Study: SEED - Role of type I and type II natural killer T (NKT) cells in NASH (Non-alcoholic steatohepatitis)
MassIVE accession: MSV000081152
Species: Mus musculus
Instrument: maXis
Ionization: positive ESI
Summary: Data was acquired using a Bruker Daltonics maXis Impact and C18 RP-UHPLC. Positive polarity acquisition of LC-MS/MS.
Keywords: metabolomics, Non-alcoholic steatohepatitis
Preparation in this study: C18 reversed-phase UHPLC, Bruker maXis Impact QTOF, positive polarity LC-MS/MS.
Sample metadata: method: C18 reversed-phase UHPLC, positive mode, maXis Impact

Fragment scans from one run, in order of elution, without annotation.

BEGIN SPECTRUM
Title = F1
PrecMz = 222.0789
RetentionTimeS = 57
MZ	I(rel)
84.0820	4
84.9600	4
85.0302	12
99.0453	6
106.0644	4
107.0492	3
116.0502	16
127.0396	4
134.0594	14
134.9444	5
136.0386	3
136.0619	3
136.9313	3
144.0461	17
145.0504	6
154.9414	2
162.0547	100
164.0345	7
END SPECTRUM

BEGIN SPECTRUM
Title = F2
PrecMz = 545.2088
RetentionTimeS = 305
MZ	I(rel)
355.2646	100
356.2680	18
393.2103	12
409.1839	25
411.2188	38
412.2248	9
427.1915	11
429.2324	35
429.2984	10
430.2357	15
447.2409	30
448.2461	7
509.1870	20
510.1923	8
527.2016	63
528.2034	24
543.3359	17
545.2092	20
END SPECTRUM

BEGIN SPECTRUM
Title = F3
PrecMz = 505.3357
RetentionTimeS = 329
MZ	I(rel)
121.0994	5
133.0989	4
135.1163	5
159.1174	4
161.1330	4
172.1210	5
175.1474	9
187.1485	6
199.1480	4
201.1645	4
219.1356	5
355.2638	9
429.2308	5
447.2383	8
465.2553	9
466.2604	5
503.3249	8
505.3362	100
END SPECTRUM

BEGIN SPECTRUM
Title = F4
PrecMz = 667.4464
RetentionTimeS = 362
MZ	I(rel)
335.1893	7
353.2004	100
354.2034	21
355.2044	2
371.2109	43
372.2136	10
END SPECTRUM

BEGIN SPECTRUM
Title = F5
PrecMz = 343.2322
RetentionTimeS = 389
MZ	I(rel)
81.0709	18
95.0861	20
109.1045	14
149.1382	16
217.0713	16
229.0756	18
231.0910	15
257.1013	14
279.2396	22
302.2144	17
325.7258	16
335.1913	100
336.1922	27
END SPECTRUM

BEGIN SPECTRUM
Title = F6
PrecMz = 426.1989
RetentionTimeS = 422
MZ	I(rel)
95.0868	6
107.0857	5
119.0852	5
121.1000	8
133.1020	7
147.1184	9
159.1160	8
161.1336	7
175.1488	6
189.1650	4
201.1649	6
307.1977	4
319.1949	13
337.2064	100
338.2080	12
355.2156	50
356.2165	8
426.1987	39
END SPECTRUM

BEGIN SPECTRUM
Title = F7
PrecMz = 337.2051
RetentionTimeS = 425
MZ	I(rel)
93.0703	1
95.0863	2
97.1026	1
97.9687	1
107.0865	1
109.1014	1
121.1013	1
123.1181	1
133.1026	1
147.1153	1
239.0976	1
241.1142	1
257.1044	1
295.1595	1
319.1948	32
320.1984	5
335.1905	4
337.2053	100
END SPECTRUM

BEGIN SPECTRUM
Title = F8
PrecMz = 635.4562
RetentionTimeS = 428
MZ	I(rel)
337.2053	100
338.2084	23
339.2034	3
355.2156	70
356.2182	14
635.4573	5
END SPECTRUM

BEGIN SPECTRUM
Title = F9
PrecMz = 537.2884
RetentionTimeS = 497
MZ	I(rel)
203.1791	6
293.1818	3
367.1858	4
437.2762	7
495.3228	4
508.2486	7
509.2951	34
510.2942	11
522.2582	8
535.3146	3
535.3828	4
537.2855	100
END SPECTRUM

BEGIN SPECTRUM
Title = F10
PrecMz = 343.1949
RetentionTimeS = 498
MZ	I(rel)
193.0549	9
211.0654	6
225.0797	6
229.0703	6
232.0722	5
245.0797	6
343.1948	100
END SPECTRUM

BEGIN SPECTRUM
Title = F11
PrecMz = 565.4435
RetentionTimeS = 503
MZ	I(rel)
293.2089	14
294.2122	2
295.2246	11
296.2296	2
563.2690	1
563.4270	1
565.4440	100
END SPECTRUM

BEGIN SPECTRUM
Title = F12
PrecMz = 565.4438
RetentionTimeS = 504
MZ	I(rel)
293.2084	14
294.2108	2
295.2248	11
296.2263	2
562.4894	1
563.2710	1
563.3724	1
563.4319	1
565.4446	100
END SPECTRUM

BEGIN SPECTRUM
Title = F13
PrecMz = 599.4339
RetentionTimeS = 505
MZ	I(rel)
279.2321	6
297.2440	3
319.1944	48
320.1973	12
337.2049	100
338.2074	22
339.2088	2
355.2160	6
END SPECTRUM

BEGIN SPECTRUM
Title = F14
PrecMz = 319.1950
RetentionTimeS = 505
MZ	I(rel)
97.9690	11
109.1009	6
110.9752	9
128.9856	11
137.0285	5
143.0022	6
168.0470	5
193.0935	6
319.1930	100
END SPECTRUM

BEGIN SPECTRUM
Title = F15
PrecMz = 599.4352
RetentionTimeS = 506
MZ	I(rel)
261.2206	3
279.2312	9
280.2361	4
319.1945	49
320.2005	9
337.2049	100
338.2090	19
339.2116	3
355.2141	8
356.2185	2
END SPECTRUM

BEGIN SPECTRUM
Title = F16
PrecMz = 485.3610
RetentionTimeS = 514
MZ	I(rel)
162.0223	4
483.3788	11
485.3602	100
END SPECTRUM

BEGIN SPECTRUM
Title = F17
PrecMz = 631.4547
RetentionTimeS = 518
MZ	I(rel)
279.2309	4
293.2063	11
294.2101	4
319.2274	8
321.2370	4
333.2061	8
335.2190	19
336.2191	4
337.2050	5
361.2349	25
629.4348	8
631.4555	100
END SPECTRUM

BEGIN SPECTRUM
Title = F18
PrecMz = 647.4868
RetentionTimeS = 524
MZ	I(rel)
333.2395	17
334.2428	3
337.1829	3
337.2350	100
338.2400	22
339.2398	4
647.4873	43
END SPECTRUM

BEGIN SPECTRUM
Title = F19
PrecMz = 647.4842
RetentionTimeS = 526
MZ	I(rel)
333.2394	11
334.2378	2
337.2343	100
338.2395	23
339.2420	3
647.4839	34
END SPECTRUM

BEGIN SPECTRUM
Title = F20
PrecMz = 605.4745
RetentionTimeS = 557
MZ	I(rel)
87.0448	2
307.2248	21
308.2284	3
321.2401	9
322.2429	1
547.2714	1
603.4058	2
605.4760	100
END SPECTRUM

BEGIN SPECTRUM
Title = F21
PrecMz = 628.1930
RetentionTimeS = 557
MZ	I(rel)
73.0483	18
223.0639	56
224.0665	11
225.0426	25
266.9981	24
281.0513	19
285.0085	28
297.0832	11
299.0620	49
300.0618	12
301.0570	10
341.0213	14
355.0702	100
356.0692	38
357.0676	25
359.0291	24
371.1026	23
429.0931	10
END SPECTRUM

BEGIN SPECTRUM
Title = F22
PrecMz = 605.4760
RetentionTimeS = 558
MZ	I(rel)
307.2236	19
308.2271	3
321.2423	11
322.2422	3
603.4162	1
605.4755	100
END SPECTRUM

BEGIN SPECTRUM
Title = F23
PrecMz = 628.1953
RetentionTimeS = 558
MZ	I(rel)
73.0472	13
207.0309	9
223.0637	54
224.0651	13
225.0422	22
266.9996	13
281.0499	19
285.0092	30
299.0615	48
300.0589	10
341.0204	10
355.0698	100
356.0710	49
357.0671	15
359.0309	19
371.1005	24
372.1018	8
429.0923	11
END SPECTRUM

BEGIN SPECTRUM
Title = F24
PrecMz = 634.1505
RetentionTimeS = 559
MZ	I(rel)
223.0618	24
225.0580	21
227.0404	18
282.0569	14
299.0566	11
300.0623	20
301.0618	17
302.0594	13
355.0698	13
356.0682	15
357.0645	31
358.0702	35
361.0269	12
631.4636	15
632.4507	15
634.1508	100
END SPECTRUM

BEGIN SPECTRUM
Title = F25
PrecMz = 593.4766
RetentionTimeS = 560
MZ	I(rel)
175.1464	2
261.2256	2
279.2281	3
309.3276	2
310.3079	3
327.3364	3
337.2319	12
338.2373	3
590.4423	9
591.4512	4
593.4760	100
END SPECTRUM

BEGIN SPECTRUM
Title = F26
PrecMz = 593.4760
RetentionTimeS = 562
MZ	I(rel)
109.1027	4
151.1109	3
279.2310	4
309.3233	4
310.3136	11
337.2351	22
338.2315	5
355.0777	3
590.4427	9
591.4585	4
593.4750	100
END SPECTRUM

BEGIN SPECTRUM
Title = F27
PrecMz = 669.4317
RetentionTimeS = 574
MZ	I(rel)
87.0439	5
646.4236	4
669.4306	100
END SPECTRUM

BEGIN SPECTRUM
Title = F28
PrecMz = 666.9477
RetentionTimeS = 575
MZ	I(rel)
87.0450	100
203.1277	27
229.1438	18
646.4283	18
646.9343	19
END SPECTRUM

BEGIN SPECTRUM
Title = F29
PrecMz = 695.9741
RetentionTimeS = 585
MZ	I(rel)
87.0450	100
203.1245	46
447.2988	34
563.3721	27
621.4155	28
675.4385	47
675.9620	30
679.4607	27
692.4501	26
END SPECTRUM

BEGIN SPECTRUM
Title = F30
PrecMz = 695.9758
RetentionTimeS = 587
MZ	I(rel)
87.0452	100
203.1279	41
505.3260	37
END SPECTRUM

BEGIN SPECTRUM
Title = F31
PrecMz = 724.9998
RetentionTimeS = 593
MZ	I(rel)
87.0462	100
117.0917	27
175.1333	22
200.1210	25
203.1283	30
261.1673	18
331.2055	21
389.2525	28
438.7939	30
447.2928	20
467.3098	35
467.8072	19
496.3249	21
END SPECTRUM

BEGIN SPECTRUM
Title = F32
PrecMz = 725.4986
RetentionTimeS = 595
MZ	I(rel)
87.0447	23
99.0798	17
175.1317	10
233.1711	12
371.2404	12
380.2525	10
389.2508	13
409.2679	11
438.2891	17
447.2896	9
505.3426	15
554.3718	12
563.3732	10
621.4202	13
679.4642	10
704.4639	10
706.1603	14
725.4949	100
END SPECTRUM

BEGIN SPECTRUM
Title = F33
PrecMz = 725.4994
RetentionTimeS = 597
MZ	I(rel)
87.0453	39
117.0919	9
157.1031	7
175.1381	7
203.1267	8
389.2533	11
390.2578	7
409.2665	12
417.2361	7
438.2921	14
438.7938	8
496.3282	9
496.8351	16
505.3338	11
554.3699	7
563.3779	9
679.4611	9
725.4974	100
END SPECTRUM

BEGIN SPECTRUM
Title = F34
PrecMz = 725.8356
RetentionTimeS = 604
MZ	I(rel)
87.0443	8
117.0915	7
380.2480	5
389.2495	9
409.2662	6
438.2870	9
438.7890	6
447.2859	8
467.3100	6
496.3211	6
496.8259	5
505.3422	6
525.3516	6
554.3740	6
583.3889	7
621.4185	8
679.4607	7
725.8340	100
END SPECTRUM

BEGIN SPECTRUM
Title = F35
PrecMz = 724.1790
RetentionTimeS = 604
MZ	I(rel)
117.0902	60
175.1330	82
186.1241	55
215.1507	57
313.2002	50
351.2252	47
389.2504	89
409.2622	100
438.2854	59
447.2905	90
467.3170	97
496.3297	53
505.3379	47
525.3522	68
563.3696	59
564.3764	51
612.9181	70
679.4587	52
END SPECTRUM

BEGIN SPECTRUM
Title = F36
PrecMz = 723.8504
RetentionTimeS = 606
MZ	I(rel)
81.0330	51
87.0453	73
117.0929	50
157.1212	53
175.1334	46
215.1435	39
233.1749	71
389.2455	65
409.7603	38
438.2879	52
447.2918	90
496.3315	84
505.3383	76
525.8546	59
563.3762	84
621.4103	42
622.4261	41
679.4586	100
END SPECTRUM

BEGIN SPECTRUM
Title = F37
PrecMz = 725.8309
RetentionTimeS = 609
MZ	I(rel)
87.0438	6
117.0910	7
175.1344	6
380.2486	6
389.2514	5
409.2681	8
438.2907	8
438.7906	7
447.2943	8
467.3108	7
467.8150	6
496.3307	10
505.3380	5
563.3708	7
564.3820	5
621.4190	7
679.4643	7
725.8334	100
END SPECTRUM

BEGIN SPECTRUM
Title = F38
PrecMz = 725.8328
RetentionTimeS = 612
MZ	I(rel)
117.0917	7
175.1323	4
186.1239	4
371.2419	4
389.2502	5
409.2665	5
438.2870	8
447.2911	7
467.3125	8
496.3291	7
496.8403	4
505.3387	8
525.3515	7
554.3721	5
563.3730	9
621.4207	4
679.4615	5
725.8357	100
END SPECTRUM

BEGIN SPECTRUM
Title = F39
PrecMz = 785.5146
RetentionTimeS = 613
MZ	I(rel)
81.0324	4
87.0444	25
184.8876	3
200.1219	7
203.1292	10
229.1446	3
261.1687	4
319.2150	3
725.8358	3
726.1627	6
783.5526	3
783.8663	5
785.5146	100
END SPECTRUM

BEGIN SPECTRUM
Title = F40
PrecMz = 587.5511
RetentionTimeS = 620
MZ	I(rel)
158.9632	2
587.5486	100
END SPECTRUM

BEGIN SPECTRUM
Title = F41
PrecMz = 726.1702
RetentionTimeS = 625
MZ	I(rel)
186.1251	6
380.2468	6
380.7494	7
389.2497	10
409.2672	8
438.2902	12
447.2947	11
467.3101	11
467.8147	7
496.3309	12
496.8319	7
505.3377	10
525.3460	8
525.8503	7
563.3829	7
621.4186	12
679.4573	8
726.1676	100
END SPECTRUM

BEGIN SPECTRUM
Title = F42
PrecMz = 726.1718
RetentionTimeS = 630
MZ	I(rel)
117.0915	7
157.1044	9
175.1336	9
389.2519	8
400.2631	7
409.2667	15
438.2886	7
447.2907	14
467.3038	9
496.3319	13
496.8318	9
505.3392	12
525.3529	12
525.8578	8
554.3687	8
563.3711	7
621.4222	8
726.1656	100
END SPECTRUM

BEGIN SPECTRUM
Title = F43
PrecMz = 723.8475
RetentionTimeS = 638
MZ	I(rel)
87.0452	53
117.0915	100
157.1010	37
175.1347	86
186.1248	38
233.1749	41
389.2476	54
409.2694	67
438.2910	81
438.7901	73
447.2934	69
467.3077	39
496.3294	69
505.3327	88
554.3699	56
563.3741	79
583.3905	41
679.4664	55
END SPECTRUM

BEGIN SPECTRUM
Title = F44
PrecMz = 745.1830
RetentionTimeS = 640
MZ	I(rel)
117.0906	7
158.9654	5
380.2458	5
389.2446	4
409.2648	6
438.2886	8
447.2893	7
467.3093	7
496.3258	5
505.3358	6
525.3513	7
554.3732	6
563.3860	5
583.3908	5
621.4203	6
725.4969	4
737.5016	5
745.1818	100
END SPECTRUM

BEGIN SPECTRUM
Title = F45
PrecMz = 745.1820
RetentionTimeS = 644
MZ	I(rel)
87.0458	7
117.0909	5
157.1224	5
186.1247	4
233.1767	4
389.2486	9
438.2880	8
447.2923	7
467.3117	5
467.8095	4
496.3262	9
496.8372	6
505.3365	7
554.3676	5
563.3729	7
621.4141	5
737.5009	6
745.1815	100
END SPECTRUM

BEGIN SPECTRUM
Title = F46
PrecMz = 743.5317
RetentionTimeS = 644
MZ	I(rel)
87.0443	64
117.0911	69
175.1367	45
389.2522	70
409.2681	58
438.2913	100
447.2919	82
467.3173	84
496.3238	60
497.3440	37
505.3350	60
525.3607	35
554.3707	49
563.3716	46
612.4257	39
621.4177	67
679.4592	94
737.5093	40
END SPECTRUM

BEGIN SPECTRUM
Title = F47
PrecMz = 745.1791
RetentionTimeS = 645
MZ	I(rel)
117.0882	4
157.1037	4
157.1233	4
186.1234	5
351.2245	4
389.2520	8
409.7728	4
438.2881	10
447.2923	8
496.3330	8
505.3334	5
525.3517	5
563.3808	5
583.3969	5
621.4213	6
679.4637	4
737.5132	6
745.1832	100
END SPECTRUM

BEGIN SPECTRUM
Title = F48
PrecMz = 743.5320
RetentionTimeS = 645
MZ	I(rel)
87.0457	100
117.0905	57
157.1252	51
233.1747	43
331.2118	37
380.7491	39
389.2545	51
409.7702	37
438.2927	82
438.7890	39
447.2941	92
467.3142	52
496.3336	84
505.3387	69
554.8668	40
621.4175	41
679.4562	50
737.5073	48
END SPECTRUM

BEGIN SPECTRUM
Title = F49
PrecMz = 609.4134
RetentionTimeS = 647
MZ	I(rel)
380.2514	7
390.2578	6
447.2916	6
563.4002	5
609.4130	100
END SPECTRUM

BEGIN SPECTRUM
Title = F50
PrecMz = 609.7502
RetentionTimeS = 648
MZ	I(rel)
90.9772	4
282.2765	4
362.8242	5
447.2964	5
505.3394	4
563.3784	5
609.7481	100
END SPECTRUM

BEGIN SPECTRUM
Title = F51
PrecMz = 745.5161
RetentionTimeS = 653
MZ	I(rel)
117.0922	11
233.1753	6
380.7453	5
389.2538	9
409.2643	8
438.2901	5
447.2951	9
467.3115	12
467.8035	5
496.3310	8
505.3373	6
525.3524	6
554.8726	6
583.3940	5
621.4188	5
679.4534	6
737.5121	6
745.5154	100
END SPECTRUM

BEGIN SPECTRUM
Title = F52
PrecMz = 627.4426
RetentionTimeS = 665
MZ	I(rel)
90.9776	26
117.0923	29
157.1065	31
158.9644	100
216.9265	25
226.9498	51
313.1965	35
355.0675	39
389.2527	41
409.2690	23
447.2897	48
467.3091	38
496.3375	29
505.3329	56
563.3746	41
621.4199	27
624.0394	27
625.4020	34
END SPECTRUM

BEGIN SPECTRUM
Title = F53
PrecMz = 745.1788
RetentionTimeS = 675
MZ	I(rel)
175.1322	5
351.2239	5
380.2470	6
389.2495	6
409.2636	5
438.2838	5
438.7877	4
467.3096	6
496.3366	7
496.8355	4
505.3312	6
525.8629	6
563.3727	6
583.3919	5
621.4156	7
679.4553	6
737.5012	7
745.1818	100
END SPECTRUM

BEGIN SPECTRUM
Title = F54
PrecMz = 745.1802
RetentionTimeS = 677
MZ	I(rel)
186.1251	3
215.1436	4
226.9504	3
244.1654	3
273.1854	4
380.2507	3
389.2542	4
409.2694	3
409.7678	4
438.2882	6
467.3097	5
496.3349	5
496.8311	4
525.3411	3
554.8763	3
679.4576	5
737.4960	6
745.1791	100
END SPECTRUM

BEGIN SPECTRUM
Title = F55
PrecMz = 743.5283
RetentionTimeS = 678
MZ	I(rel)
158.9610	48
186.1263	79
216.9212	47
226.9523	100
233.1737	55
380.2453	73
389.2484	54
409.2597	59
438.2849	73
447.3023	47
467.3132	46
525.3466	73
525.8466	60
583.4012	53
621.4129	85
679.4515	74
737.4916	57
741.4985	59
END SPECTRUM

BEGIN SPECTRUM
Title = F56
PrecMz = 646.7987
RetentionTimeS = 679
MZ	I(rel)
90.9762	51
99.0836	39
117.0924	43
158.9660	68
175.0335	57
175.1322	40
226.9533	87
306.9010	47
400.7614	40
409.2650	60
429.2824	46
447.2980	63
467.3138	39
496.8285	45
505.3311	62
554.3784	46
563.3726	100
621.4192	86
END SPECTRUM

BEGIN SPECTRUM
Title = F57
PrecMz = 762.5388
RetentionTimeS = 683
MZ	I(rel)
87.0461	19
115.0748	16
117.0908	14
157.1062	16
158.9668	22
216.9207	19
226.9526	100
380.7508	17
389.2534	17
409.2667	17
438.2899	25
447.2869	18
467.8222	15
496.3359	22
505.3376	15
613.4291	14
679.4573	18
745.1793	19
END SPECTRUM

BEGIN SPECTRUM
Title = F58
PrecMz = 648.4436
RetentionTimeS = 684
MZ	I(rel)
117.0919	3
158.9661	4
175.0351	3
175.1321	5
186.1231	3
226.9525	5
233.1747	2
389.2479	6
409.7685	2
438.2938	4
447.2927	3
467.3119	4
496.3293	3
505.3337	4
563.3757	3
621.4182	4
646.4393	2
648.4443	100
END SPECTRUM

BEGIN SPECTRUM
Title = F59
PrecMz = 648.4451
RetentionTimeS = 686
MZ	I(rel)
158.9656	3
226.9510	3
313.1977	3
380.2498	4
389.2543	4
409.2629	2
438.2890	3
438.7933	2
447.2987	3
467.3125	2
496.3277	4
496.8353	2
505.3329	6
525.8502	2
563.3767	3
621.4197	4
646.4371	2
648.4435	100
END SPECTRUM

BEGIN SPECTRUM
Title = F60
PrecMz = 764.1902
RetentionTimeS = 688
MZ	I(rel)
117.0915	12
157.1048	7
158.9655	8
226.9494	23
313.2044	6
389.2466	6
409.2672	6
438.2939	10
467.3080	6
505.3365	9
525.3505	10
554.3803	7
554.8572	5
679.4606	6
738.5057	5
744.8506	6
745.1725	7
764.1931	100
END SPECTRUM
